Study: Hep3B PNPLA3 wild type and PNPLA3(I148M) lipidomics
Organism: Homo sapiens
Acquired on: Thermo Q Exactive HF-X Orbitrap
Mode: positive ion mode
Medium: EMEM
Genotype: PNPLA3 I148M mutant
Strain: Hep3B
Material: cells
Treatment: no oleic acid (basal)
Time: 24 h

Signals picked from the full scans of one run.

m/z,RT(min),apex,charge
832.6214,16.47,1.2e6,1
1118.7910,16.47,1.1e6,1
671.5584,16.48,5.8e6,1
687.5328,16.48,1.8e6,-
631.5651,16.50,1.4e6,1
670.6067,16.50,7.0e5,1
869.6819,16.50,7.0e5,-
814.6391,16.50,6.9e5,1
862.6304,16.50,4.6e5,1
827.7003,16.51,5.6e6,-
648.6281,16.51,1.4e6,1
630.6179,16.51,1.2e6,1
579.5345,16.53,5.6e6,1
635.5010,16.53,3.9e6,1
656.5952,16.53,3.4e6,-
790.6865,16.53,2.3e6,1
780.6710,16.53,2.1e6,1
820.6626,16.53,1.9e6,1
1253.1342,16.53,7.9e5,1
678.6504,16.53,7.8e5,-
1232.0396,16.53,7.4e5,1
616.6026,16.54,6.7e6,1
313.2735,16.54,4.9e6,1
1242.0806,16.54,4.7e6,1
339.2892,16.54,3.0e6,1
605.5502,16.54,2.9e6,1
830.7074,16.54,1.8e6,1
684.6117,16.54,1.3e6,-
1211.1096,16.54,1.1e6,1
1237.1254,16.54,9.5e5,1
966.8671,16.54,6.1e5,-
661.5165,16.56,2.6e6,1
965.8638,16.56,6.3e5,-
1258.0543,16.56,5.1e5,1
826.6309,16.62,9.9e5,1
758.6056,16.64,1.2e6,1
602.5847,16.65,5.0e5,1
580.6025,16.66,2.4e6,1
850.6302,16.68,1.1e6,1
684.6505,16.68,6.5e5,-
